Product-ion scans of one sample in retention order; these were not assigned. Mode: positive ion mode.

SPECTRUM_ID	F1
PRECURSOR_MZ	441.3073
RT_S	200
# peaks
86.092 | 27
112.074 | 12
116.068 | 21
136.071 | 15
145.100 | 12
169.110 | 17
169.172 | 15
181.119 | 12
184.082 | 13
185.164 | 100
186.166 | 27
187.162 | 12
196.132 | 13
197.155 | 12
199.179 | 23
209.131 | 12
211.099 | 12
212.148 | 13
213.161 | 71
214.156 | 25
229.150 | 24
231.102 | 12
233.086 | 19
245.104 | 13
251.084 | 14
261.087 | 23
272.103 | 13
274.173 | 14
276.105 | 13
277.011 | 15
280.057 | 14
284.137 | 14
307.087 | 12
309.090 | 15
314.136 | 13
387.778 | 12

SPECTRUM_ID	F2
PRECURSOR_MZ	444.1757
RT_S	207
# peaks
114.055 | 4
116.071 | 4
132.098 | 3
134.052 | 4
166.086 | 3
173.127 | 3
177.066 | 3
185.162 | 6
187.997 | 3
193.817 | 3
200.978 | 3
201.096 | 3
203.095 | 4
211.099 | 3
215.092 | 3
217.099 | 6
218.081 | 3
223.069 | 4
234.167 | 4
235.106 | 11
241.105 | 5
242.060 | 4
259.100 | 3
261.086 | 100
262.090 | 19
263.098 | 5
277.117 | 5
280.133 | 3
281.108 | 9
289.083 | 22
290.084 | 6
305.886 | 3
307.091 | 61
308.096 | 9
364.248 | 3
399.921 | 3

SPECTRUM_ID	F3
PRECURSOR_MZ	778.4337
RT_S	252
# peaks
107.029 | 11
109.029 | 12
109.108 | 12
119.081 | 13
129.052 | 13
140.056 | 12
144.061 | 11
198.184 | 58
222.142 | 13
233.076 | 13
240.093 | 15
247.106 | 16
257.043 | 11
258.105 | 60
275.095 | 17
311.285 | 11
324.151 | 11
358.154 | 11
390.163 | 13
391.174 | 19
407.198 | 15
408.200 | 16
433.944 | 12
434.172 | 12
435.092 | 11
435.184 | 13
438.204 | 15
455.288 | 14
492.230 | 11
531.243 | 15
558.333 | 11
570.973 | 11
595.276 | 11
632.362 | 17
762.409 | 19
778.430 | 100

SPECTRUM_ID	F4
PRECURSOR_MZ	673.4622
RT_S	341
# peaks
107.084 | 2
173.135 | 3
190.052 | 3
193.018 | 2
209.001 | 2
235.159 | 2
257.129 | 3
281.202 | 2
297.183 | 2
305.892 | 2
311.088 | 3
311.151 | 2
325.113 | 2
330.135 | 2
332.198 | 2
333.195 | 2
335.218 | 16
336.225 | 3
337.100 | 3
337.227 | 3
339.254 | 3
343.218 | 6
357.199 | 11
358.203 | 11
359.214 | 13
360.223 | 3
361.232 | 100
361.348 | 3
362.235 | 27
363.211 | 10
363.237 | 9
365.154 | 4
380.317 | 2
383.219 | 4
501.107 | 3
658.410 | 2

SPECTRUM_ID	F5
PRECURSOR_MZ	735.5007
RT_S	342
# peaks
109.097 | 5
190.135 | 5
197.073 | 5
309.838 | 6
321.246 | 5
339.260 | 12
345.082 | 5
353.231 | 5
357.204 | 15
359.217 | 6
361.233 | 100
362.235 | 25
363.234 | 10
366.197 | 5
371.218 | 6
377.207 | 7
377.229 | 6
378.196 | 6
379.184 | 7
379.243 | 34
380.245 | 11
383.219 | 8
384.217 | 7
385.222 | 14
391.250 | 7
394.254 | 7
395.239 | 5
399.212 | 11
401.226 | 16
403.245 | 26
404.181 | 5
404.245 | 11
410.158 | 5
413.214 | 7
422.254 | 5
423.287 | 6

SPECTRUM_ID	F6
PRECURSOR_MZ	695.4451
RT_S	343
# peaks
177.155 | 6
183.069 | 6
184.220 | 7
197.059 | 6
245.113 | 11
313.111 | 7
315.194 | 10
321.245 | 6
331.225 | 7
333.198 | 8
335.220 | 17
343.194 | 8
357.203 | 66
358.205 | 39
359.220 | 43
360.218 | 11
361.235 | 100
362.236 | 26
363.167 | 7
363.214 | 12
373.170 | 8
373.194 | 8
375.213 | 6
379.192 | 11
383.214 | 17
384.234 | 9
387.217 | 15
388.210 | 7
389.247 | 7
401.232 | 9
403.194 | 9
403.257 | 10
405.223 | 9
407.233 | 8
415.287 | 6
659.420 | 6

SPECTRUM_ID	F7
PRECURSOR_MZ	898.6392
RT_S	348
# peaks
56.913 | 7
101.116 | 7
128.105 | 31
151.924 | 7
156.100 | 100
170.992 | 6
176.112 | 8
190.085 | 10
255.204 | 27
256.207 | 8
257.066 | 7
259.138 | 15
337.172 | 9
357.733 | 6
359.216 | 6
372.241 | 6
387.227 | 7
389.221 | 8
401.206 | 7
425.149 | 6
431.171 | 6
465.215 | 7
465.404 | 8
499.329 | 22
531.353 | 13
532.361 | 13
544.317 | 11
547.053 | 6
560.302 | 6
563.258 | 6
626.429 | 16
627.423 | 17
628.347 | 7
644.429 | 6
784.153 | 6
898.637 | 38

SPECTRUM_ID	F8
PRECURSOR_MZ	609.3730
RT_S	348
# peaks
93.065 | 17
101.056 | 13
111.931 | 12
113.057 | 10
119.084 | 11
132.089 | 10
151.100 | 10
155.087 | 20
157.098 | 10
177.089 | 10
178.093 | 10
229.139 | 11
237.082 | 12
239.223 | 11
249.226 | 10
252.175 | 10
257.110 | 10
275.198 | 15
287.286 | 12
293.195 | 10
297.180 | 22
307.244 | 10
314.774 | 12
315.193 | 97
316.193 | 15
319.179 | 13
337.105 | 10
338.186 | 14
343.184 | 14
347.216 | 13
355.057 | 10
379.156 | 11
400.236 | 13
432.267 | 100
433.281 | 23
609.372 | 44

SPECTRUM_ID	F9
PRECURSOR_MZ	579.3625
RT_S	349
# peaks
91.057 | 2
95.072 | 2
157.111 | 2
180.096 | 2
183.109 | 2
218.155 | 2
253.167 | 2
285.137 | 2
287.160 | 2
289.172 | 2
291.194 | 2
293.250 | 2
315.195 | 6
335.151 | 2
344.219 | 2
345.224 | 3
369.128 | 2
374.267 | 6
375.272 | 2
376.248 | 2
377.247 | 2
400.248 | 4
406.294 | 18
407.153 | 2
432.271 | 6
433.267 | 2
473.297 | 2
505.321 | 4
507.332 | 2
529.340 | 2
547.334 | 36
548.337 | 10
549.337 | 3
563.022 | 2
563.277 | 2
579.362 | 100

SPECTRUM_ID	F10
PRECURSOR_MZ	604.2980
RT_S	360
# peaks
91.051 | 17
109.095 | 22
119.042 | 12
122.026 | 18
125.058 | 14
135.106 | 12
144.094 | 13
149.093 | 19
157.063 | 14
158.104 | 12
179.086 | 14
182.102 | 14
193.099 | 15
211.116 | 19
221.151 | 13
233.131 | 13
238.863 | 12
268.180 | 13
269.167 | 13
275.175 | 14
282.133 | 13
301.155 | 13
325.182 | 13
339.239 | 13
344.194 | 13
345.195 | 31
353.687 | 15
362.231 | 13
375.191 | 14
376.189 | 15
421.246 | 20
432.270 | 13
550.344 | 14
601.350 | 13
602.369 | 13
604.300 | 100

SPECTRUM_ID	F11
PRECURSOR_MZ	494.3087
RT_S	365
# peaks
109.099 | 3
128.840 | 2
134.066 | 2
136.073 | 2
140.069 | 5
142.948 | 3
156.158 | 2
161.011 | 3
187.148 | 3
209.073 | 2
233.183 | 2
234.858 | 2
257.238 | 2
303.204 | 2
321.261 | 2
330.306 | 2
335.230 | 2
340.034 | 2
388.281 | 3
397.186 | 2
400.245 | 2
404.393 | 2
432.271 | 100
432.364 | 3
432.394 | 3
433.274 | 25
433.360 | 3
434.278 | 8
458.133 | 2
462.236 | 6
462.277 | 2
464.236 | 3
464.298 | 21
465.301 | 9
466.302 | 3
494.310 | 95

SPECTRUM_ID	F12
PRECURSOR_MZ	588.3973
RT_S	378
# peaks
94.065 | 5
95.086 | 7
105.094 | 5
112.078 | 5
129.057 | 6
134.110 | 5
137.054 | 5
140.063 | 6
148.106 | 6
149.092 | 6
187.099 | 5
188.109 | 6
200.083 | 5
215.179 | 5
223.124 | 5
226.146 | 6
228.147 | 5
230.075 | 5
238.083 | 6
251.134 | 6
259.193 | 5
291.193 | 11
292.123 | 5
293.161 | 5
301.225 | 5
319.223 | 11
319.286 | 6
364.999 | 6
365.215 | 5
415.311 | 5
416.259 | 7
457.337 | 5
475.293 | 5
544.261 | 5
558.037 | 6
588.395 | 100

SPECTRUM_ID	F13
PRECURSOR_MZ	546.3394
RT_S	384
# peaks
131.913 | 5
141.060 | 5
145.131 | 4
148.071 | 6
151.143 | 4
180.064 | 5
189.133 | 5
195.170 | 4
206.126 | 5
210.092 | 5
230.108 | 5
243.292 | 6
260.195 | 5
261.205 | 6
279.193 | 5
293.185 | 4
293.747 | 4
302.247 | 7
309.778 | 4
332.224 | 5
332.256 | 4
343.230 | 6
360.249 | 22
361.041 | 5
361.251 | 12
387.254 | 4
418.083 | 5
430.326 | 7
431.331 | 10
458.329 | 16
468.308 | 5
471.094 | 5
486.318 | 74
487.317 | 36
488.329 | 8
546.341 | 100

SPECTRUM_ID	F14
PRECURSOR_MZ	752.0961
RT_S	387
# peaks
119.085 | 7
125.059 | 7
140.068 | 7
175.076 | 7
184.074 | 11
209.136 | 8
216.116 | 8
219.127 | 7
274.104 | 7
277.143 | 7
321.245 | 14
348.930 | 10
350.926 | 14
371.176 | 10
371.207 | 9
383.216 | 9
387.253 | 46
388.249 | 13
389.199 | 10
389.266 | 8
390.220 | 12
403.206 | 8
403.846 | 9
416.275 | 55
417.266 | 10
418.261 | 9
425.193 | 13
427.847 | 39
428.846 | 15
429.847 | 59
430.849 | 16
431.215 | 7
431.847 | 100
432.853 | 15
433.845 | 23
682.964 | 8

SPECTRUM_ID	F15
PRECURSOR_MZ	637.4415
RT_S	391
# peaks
105.072 | 7
109.095 | 6
119.079 | 7
129.104 | 6
130.072 | 6
149.136 | 6
163.071 | 6
169.078 | 6
178.058 | 7
183.093 | 7
203.145 | 7
233.009 | 6
243.103 | 6
257.113 | 7
266.125 | 6
315.192 | 9
316.783 | 6
317.207 | 100
318.209 | 14
319.215 | 7
321.235 | 15
325.210 | 9
325.271 | 7
343.222 | 35
344.231 | 17
349.289 | 7
368.245 | 7
435.150 | 6
475.314 | 6
530.322 | 6
553.243 | 6
582.219 | 6
622.224 | 6
635.387 | 18
635.423 | 8
635.431 | 8

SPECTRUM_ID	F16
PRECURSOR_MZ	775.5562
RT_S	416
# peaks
86.068 | 10
89.061 | 8
95.088 | 8
100.109 | 8
138.059 | 8
142.962 | 8
181.086 | 9
193.967 | 12
258.188 | 8
259.212 | 8
268.219 | 9
287.117 | 10
310.195 | 9
349.271 | 11
365.209 | 9
375.314 | 10
387.217 | 10
389.254 | 10
393.238 | 24
397.246 | 12
399.245 | 27
400.256 | 10
401.253 | 10
405.244 | 13
407.221 | 11
407.281 | 8
411.245 | 38
412.251 | 8
429.303 | 8
442.011 | 8
443.194 | 12
455.147 | 8
466.361 | 8
499.404 | 8
625.490 | 15
775.556 | 100

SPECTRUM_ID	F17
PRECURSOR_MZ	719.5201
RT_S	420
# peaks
101.076 | 4
121.070 | 4
162.080 | 4
177.038 | 4
183.985 | 5
187.110 | 5
208.183 | 4
213.137 | 4
292.948 | 4
331.221 | 6
341.000 | 4
353.242 | 17
354.247 | 7
355.226 | 8
357.240 | 7
365.148 | 4
365.215 | 6
369.237 | 64
370.243 | 22
371.159 | 5
371.254 | 100
372.256 | 27
372.310 | 6
373.255 | 9
375.248 | 21
376.242 | 6
381.245 | 4
385.233 | 4
389.180 | 5
389.264 | 10
390.266 | 6
399.241 | 6
423.126 | 4
441.342 | 4
519.311 | 4
717.394 | 4

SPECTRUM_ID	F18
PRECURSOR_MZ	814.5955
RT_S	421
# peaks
109.093 | 8
116.063 | 8
155.011 | 9
167.037 | 11
184.085 | 11
188.144 | 9
191.065 | 9
197.038 | 8
227.061 | 8
251.269 | 8
294.315 | 19
312.325 | 23
313.328 | 8
313.878 | 9
329.259 | 8
349.271 | 44
350.278 | 22
357.232 | 9
371.251 | 12
372.178 | 8
392.287 | 13
424.282 | 13
436.656 | 10
448.322 | 17
463.270 | 11
465.270 | 8
465.300 | 10
466.328 | 100
466.398 | 17
467.330 | 22
469.322 | 11
479.249 | 9
488.313 | 11
628.285 | 8
751.521 | 8
814.589 | 9

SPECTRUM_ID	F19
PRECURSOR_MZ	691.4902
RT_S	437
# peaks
124.087 | 3
143.965 | 3
161.044 | 3
184.065 | 4
191.076 | 4
201.097 | 3
257.066 | 3
260.943 | 3
265.160 | 3
266.778 | 3
267.708 | 3
281.109 | 3
282.270 | 3
306.766 | 3
307.198 | 5
319.258 | 3
337.103 | 12
341.259 | 3
353.211 | 5
353.844 | 3
355.221 | 3
357.238 | 100
357.838 | 3
358.244 | 34
359.249 | 10
366.223 | 3
375.250 | 5
382.251 | 3
391.215 | 6
398.229 | 3
419.405 | 3
544.127 | 3
564.291 | 3
571.197 | 3
606.312 | 3
689.208 | 3

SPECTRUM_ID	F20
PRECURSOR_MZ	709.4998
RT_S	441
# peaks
125.019 | 2
201.048 | 3
228.074 | 2
256.199 | 2
259.983 | 2
261.232 | 2
269.003 | 2
301.103 | 2
315.161 | 2
335.201 | 4
336.275 | 2
337.257 | 2
343.222 | 3
347.191 | 7
348.195 | 4
355.223 | 8
357.138 | 2
357.236 | 26
358.240 | 8
360.188 | 2
373.232 | 3
375.249 | 100
376.253 | 18
376.354 | 3
377.256 | 5
380.228 | 3
381.252 | 2
386.686 | 2
405.153 | 2
405.260 | 2
426.674 | 2
473.301 | 7
474.299 | 4
532.377 | 11
532.475 | 2
533.380 | 5

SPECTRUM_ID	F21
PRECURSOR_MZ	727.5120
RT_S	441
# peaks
104.106 | 7
111.077 | 7
175.102 | 7
201.158 | 6
219.130 | 7
256.113 | 8
263.153 | 6
275.170 | 10
285.186 | 7
292.681 | 8
293.184 | 8
317.236 | 6
321.245 | 8
347.196 | 14
352.914 | 8
357.131 | 6
357.239 | 16
361.290 | 6
372.265 | 7
372.373 | 6
375.248 | 100
376.252 | 29
377.261 | 8
379.214 | 9
393.214 | 7
393.275 | 7
401.268 | 7
425.771 | 7
445.242 | 7
473.300 | 9
474.299 | 7
509.163 | 7
510.399 | 6
532.378 | 13
533.368 | 15
667.396 | 7

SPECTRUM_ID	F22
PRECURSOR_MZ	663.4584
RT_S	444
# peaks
133.097 | 4
140.160 | 4
149.139 | 5
171.005 | 4
177.163 | 4
180.144 | 5
184.072 | 4
194.202 | 5
194.790 | 4
265.935 | 4
307.146 | 4
307.240 | 5
308.740 | 5
309.345 | 5
323.187 | 5
325.203 | 4
330.166 | 4
331.225 | 100
331.275 | 4
331.287 | 6
332.228 | 22
332.300 | 5
333.229 | 5
333.279 | 5
337.266 | 5
341.190 | 5
347.206 | 4
347.242 | 5
348.273 | 5
353.161 | 5
355.035 | 5
355.222 | 88
356.227 | 29
356.279 | 5
357.232 | 15
361.231 | 5

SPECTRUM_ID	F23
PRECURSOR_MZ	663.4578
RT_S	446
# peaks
106.069 | 13
107.087 | 11
121.101 | 15
123.044 | 12
124.092 | 12
137.094 | 12
155.084 | 14
184.063 | 15
190.132 | 13
211.024 | 15
216.169 | 13
221.154 | 13
230.909 | 13
234.079 | 11
239.152 | 11
244.108 | 11
264.135 | 13
271.114 | 13
275.208 | 17
303.197 | 11
316.784 | 13
323.213 | 16
325.214 | 11
328.928 | 12
331.225 | 100
332.228 | 45
337.266 | 11
355.225 | 58
357.237 | 12
373.187 | 12
383.260 | 27
446.272 | 12
471.095 | 12
480.652 | 12
579.183 | 12
645.427 | 11

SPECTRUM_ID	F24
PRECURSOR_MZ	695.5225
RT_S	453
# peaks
82.939 | 7
139.023 | 8
145.131 | 8
149.022 | 8
167.012 | 8
175.076 | 7
181.036 | 9
198.862 | 7
239.183 | 7
242.118 | 8
250.800 | 7
254.132 | 9
272.215 | 8
289.162 | 7
308.772 | 7
334.220 | 7
335.187 | 8
337.102 | 10
348.870 | 7
359.255 | 100
359.325 | 11
360.255 | 16
367.304 | 11
368.960 | 9
369.294 | 12
383.301 | 7
384.251 | 8
394.228 | 7
415.080 | 7
424.980 | 8
473.129 | 8
513.223 | 8
556.250 | 7
569.493 | 7
594.491 | 7
608.272 | 7

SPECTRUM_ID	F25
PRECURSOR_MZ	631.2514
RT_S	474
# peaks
117.068 | 14
181.117 | 15
190.132 | 19
191.172 | 14
273.058 | 14
280.832 | 15
290.227 | 14
324.723 | 13
329.155 | 15
336.178 | 14
361.162 | 18
370.232 | 21
384.734 | 17
389.192 | 13
425.300 | 16
427.172 | 14
448.252 | 16
504.505 | 14
508.182 | 15
511.237 | 21
533.273 | 16
537.224 | 100
538.223 | 34
555.232 | 89
556.232 | 30
557.235 | 14
572.247 | 14
581.211 | 32
582.217 | 21
587.256 | 17
588.262 | 17
600.219 | 14
603.706 | 15
614.252 | 20
615.219 | 18
631.254 | 18

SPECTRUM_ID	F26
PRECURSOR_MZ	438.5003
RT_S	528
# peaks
80.951 | 15
92.875 | 18
143.074 | 14
151.151 | 13
159.115 | 16
165.019 | 13
175.971 | 12
177.127 | 10
193.900 | 5
207.206 | 9
209.133 | 9
210.169 | 5
212.858 | 13
214.255 | 8
236.054 | 8
254.135 | 11
256.228 | 13
265.134 | 10
271.163 | 6
272.093 | 11
279.199 | 10
318.793 | 6
327.267 | 10
337.243 | 9
359.174 | 11
369.166 | 6
379.213 | 14
392.214 | 9
417.697 | 8
430.728 | 13
438.502 | 100

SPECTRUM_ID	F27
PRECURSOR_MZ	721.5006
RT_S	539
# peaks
56.046 | 9
93.073 | 12
95.084 | 10
107.085 | 10
138.134 | 11
193.901 | 10
205.163 | 9
210.929 | 11
227.128 | 13
229.835 | 10
241.084 | 9
252.236 | 10
256.831 | 14
258.206 | 9
259.956 | 10
260.861 | 9
267.127 | 9
283.237 | 11
295.115 | 12
297.922 | 9
299.911 | 10
321.241 | 11
335.181 | 9
345.969 | 19
348.351 | 9
349.952 | 22
352.913 | 21
369.198 | 9
377.270 | 9
426.947 | 12
458.330 | 9
594.866 | 12
605.400 | 11
660.517 | 12
683.524 | 11
721.506 | 100

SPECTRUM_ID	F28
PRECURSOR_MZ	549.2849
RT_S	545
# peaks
54.927 | 12
81.067 | 12
92.070 | 10
95.086 | 10
119.084 | 11
121.101 | 12
140.904 | 10
184.071 | 11
184.880 | 12
197.133 | 18
198.862 | 9
231.120 | 9
232.097 | 9
238.135 | 11
257.182 | 10
269.029 | 10
290.031 | 12
296.910 | 10
337.107 | 10
372.158 | 11
435.244 | 14
440.032 | 9
447.219 | 15
448.205 | 10
461.250 | 11
476.251 | 12
476.281 | 9
491.229 | 11
518.267 | 10
521.295 | 24
521.395 | 9
522.292 | 12
522.334 | 9
545.662 | 10
547.395 | 11
549.287 | 100

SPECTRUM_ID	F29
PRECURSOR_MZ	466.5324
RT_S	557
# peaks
81.067 | 12
91.880 | 10
105.066 | 9
122.109 | 8
124.935 | 7
139.073 | 9
140.063 | 9
150.082 | 8
151.997 | 5
177.075 | 8
184.050 | 9
185.129 | 11
193.040 | 7
196.862 | 7
209.110 | 7
223.124 | 6
238.092 | 8
241.043 | 11
242.277 | 8
243.280 | 6
278.087 | 8
279.764 | 8
324.153 | 8
333.155 | 9
366.364 | 6
387.206 | 8
406.166 | 6
407.196 | 8
424.206 | 8
432.273 | 6
441.710 | 6
463.073 | 6
463.309 | 6
463.831 | 7
464.790 | 6
466.533 | 100

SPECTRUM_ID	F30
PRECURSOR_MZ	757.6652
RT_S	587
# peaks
130.093 | 18
133.083 | 19
144.865 | 19
197.076 | 22
239.084 | 22
254.830 | 34
256.819 | 22
258.811 | 29
262.993 | 18
312.785 | 23
314.775 | 19
337.108 | 28
342.774 | 27
369.773 | 26
370.747 | 40
371.775 | 19
372.736 | 33
430.692 | 56
432.697 | 31
434.690 | 52
436.684 | 35
478.752 | 21
481.705 | 24
485.699 | 24
486.653 | 37
487.686 | 25
488.653 | 86
489.692 | 26
490.652 | 100
494.653 | 25
534.694 | 18
544.610 | 31
545.644 | 23
546.609 | 39
550.603 | 22
602.575 | 22

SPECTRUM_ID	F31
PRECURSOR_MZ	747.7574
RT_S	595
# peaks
133.064 | 19
165.114 | 18
177.089 | 21
186.949 | 18
231.060 | 20
235.020 | 20
239.229 | 19
258.815 | 45
294.947 | 21
312.939 | 18
366.825 | 18
367.786 | 32
369.778 | 39
370.744 | 44
371.773 | 19
372.735 | 100
374.731 | 48
376.810 | 18
400.733 | 21
423.737 | 25
424.781 | 23
425.740 | 31
426.872 | 20
427.740 | 25
428.699 | 62
430.698 | 65
432.690 | 35
478.736 | 21
481.701 | 47
482.742 | 22
485.699 | 24
486.655 | 21
532.394 | 23
536.093 | 19
601.043 | 21
630.889 | 19

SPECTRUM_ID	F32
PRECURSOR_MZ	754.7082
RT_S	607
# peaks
198.885 | 12
254.823 | 18
256.820 | 13
295.768 | 14
311.149 | 13
312.834 | 11
335.093 | 14
353.225 | 13
359.786 | 12
359.880 | 13
365.126 | 12
370.729 | 12
376.733 | 39
380.797 | 14
382.921 | 11
398.186 | 12
406.941 | 12
429.666 | 11
429.741 | 14
430.695 | 75
432.692 | 100
434.690 | 41
435.782 | 14
436.685 | 18
461.203 | 12
483.700 | 14
485.692 | 15
485.753 | 12
486.654 | 44
486.718 | 16
488.652 | 52
490.652 | 51
490.724 | 18
492.660 | 25
546.618 | 31
734.529 | 12

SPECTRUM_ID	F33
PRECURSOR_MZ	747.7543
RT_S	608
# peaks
140.045 | 13
140.068 | 13
184.015 | 14
231.054 | 11
233.032 | 14
254.824 | 15
258.822 | 21
272.793 | 11
297.168 | 11
312.780 | 13
314.778 | 27
316.778 | 31
369.783 | 11
370.744 | 60
371.768 | 13
371.793 | 20
372.741 | 100
374.734 | 47
376.740 | 14
385.165 | 12
416.131 | 12
424.776 | 29
425.741 | 25
426.774 | 11
427.740 | 28
428.701 | 27
429.736 | 14
430.696 | 71
432.689 | 16
445.278 | 11
475.785 | 13
478.746 | 20
480.744 | 24
483.695 | 35
515.221 | 11
745.534 | 13

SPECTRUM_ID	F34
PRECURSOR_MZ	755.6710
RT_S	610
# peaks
97.058 | 15
167.043 | 14
193.074 | 16
227.125 | 13
231.063 | 16
256.819 | 26
258.817 | 19
274.793 | 15
285.036 | 16
361.280 | 15
370.741 | 16
370.983 | 17
372.734 | 27
374.737 | 34
378.731 | 22
400.777 | 14
403.240 | 14
428.711 | 27
430.695 | 41
432.692 | 88
434.691 | 38
436.766 | 16
483.688 | 20
485.700 | 21
486.653 | 38
488.652 | 100
503.253 | 14
506.683 | 15
518.633 | 14
544.611 | 26
545.669 | 13
546.614 | 24
588.502 | 14
699.456 | 17
752.521 | 14
754.098 | 14

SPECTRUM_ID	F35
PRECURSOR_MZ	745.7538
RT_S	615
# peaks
177.089 | 17
198.864 | 31
200.848 | 20
254.823 | 44
259.081 | 20
311.825 | 22
314.784 | 25
316.777 | 18
356.234 | 19
366.809 | 17
366.831 | 19
367.785 | 25
368.812 | 33
369.776 | 47
370.742 | 100
371.774 | 38
372.735 | 78
374.733 | 61
376.729 | 21
420.780 | 19
422.781 | 25
423.734 | 39
424.776 | 19
425.736 | 57
427.729 | 33
428.694 | 52
429.728 | 19
430.690 | 62
432.694 | 24
473.780 | 31
475.780 | 35
476.745 | 21
480.741 | 42
481.704 | 23
685.466 | 18
730.547 | 19

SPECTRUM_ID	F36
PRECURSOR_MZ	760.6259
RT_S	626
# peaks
82.941 | 16
176.083 | 17
198.862 | 18
224.017 | 15
225.149 | 14
254.822 | 15
258.819 | 47
258.858 | 19
312.777 | 21
339.884 | 17
370.741 | 24
372.738 | 57
374.732 | 39
376.728 | 16
383.756 | 21
388.709 | 18
427.986 | 15
430.702 | 21
430.767 | 20
432.690 | 59
434.693 | 28
463.888 | 14
482.524 | 20
488.121 | 21
488.657 | 68
490.751 | 19
493.768 | 16
544.617 | 42
545.652 | 19
546.615 | 100
548.613 | 78
550.605 | 38
550.788 | 15
588.586 | 15
604.580 | 21
608.980 | 14

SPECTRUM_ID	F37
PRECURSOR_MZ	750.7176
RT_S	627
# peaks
83.065 | 13
191.069 | 17
198.860 | 23
254.824 | 17
256.816 | 17
298.984 | 15
302.227 | 14
304.017 | 16
318.771 | 16
369.774 | 18
370.747 | 19
371.772 | 16
372.738 | 50
374.738 | 71
376.730 | 32
378.726 | 18
388.869 | 14
404.112 | 16
424.802 | 15
425.739 | 46
427.739 | 34
428.700 | 65
428.777 | 16
429.743 | 32
430.698 | 100
432.695 | 72
434.689 | 45
479.770 | 15
480.741 | 13
482.745 | 14
483.706 | 30
485.707 | 33
486.676 | 20
488.657 | 36
490.658 | 16
503.687 | 14

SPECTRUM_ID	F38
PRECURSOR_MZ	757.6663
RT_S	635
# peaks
82.945 | 11
103.050 | 14
140.897 | 13
152.000 | 10
196.102 | 12
198.856 | 11
254.824 | 26
254.862 | 11
256.821 | 23
258.818 | 15
309.831 | 12
312.777 | 16
316.793 | 13
318.776 | 11
370.741 | 15
372.735 | 21
374.735 | 20
388.711 | 12
428.699 | 20
430.691 | 24
432.694 | 47
434.695 | 34
436.688 | 17
485.682 | 20
486.656 | 23
487.697 | 12
488.655 | 100
490.650 | 92
543.665 | 12
544.613 | 19
545.650 | 14
546.613 | 58
548.612 | 37
558.489 | 20
587.545 | 18
721.587 | 11

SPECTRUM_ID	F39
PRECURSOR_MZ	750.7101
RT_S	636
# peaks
176.064 | 11
196.863 | 18
200.066 | 12
216.087 | 14
229.163 | 13
254.822 | 36
256.823 | 16
367.777 | 19
369.783 | 22
370.741 | 22
372.741 | 57
374.731 | 43
376.728 | 37
378.732 | 14
425.746 | 17
427.740 | 43
428.344 | 13
428.696 | 55
429.732 | 29
430.694 | 92
432.692 | 100
434.687 | 31
451.765 | 12
474.436 | 12
477.789 | 17
483.704 | 21
484.745 | 16
485.695 | 25
486.657 | 35
487.694 | 14
488.651 | 42
490.660 | 19
506.674 | 13
539.661 | 19
548.602 | 12
616.009 | 13

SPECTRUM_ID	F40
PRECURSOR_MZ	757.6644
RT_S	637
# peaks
104.007 | 26
107.969 | 21
140.930 | 18
196.859 | 24
198.855 | 30
200.860 | 20
219.057 | 19
233.034 | 23
254.823 | 50
256.818 | 78
342.141 | 20
370.747 | 24
372.739 | 43
374.730 | 36
376.721 | 22
376.898 | 20
377.195 | 24
410.025 | 20
428.700 | 34
430.695 | 57
430.790 | 19
432.693 | 59
434.692 | 61
436.689 | 24
438.672 | 39
468.995 | 18
486.656 | 39
487.697 | 18
488.651 | 97
543.643 | 18
544.611 | 23
545.650 | 25
546.615 | 100
548.611 | 55
558.490 | 21
640.013 | 19

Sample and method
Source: Porites
Mass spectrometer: maXis
Study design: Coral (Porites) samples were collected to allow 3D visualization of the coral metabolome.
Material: coral tissue
Project: 3D Coral Metabolomics
Accession: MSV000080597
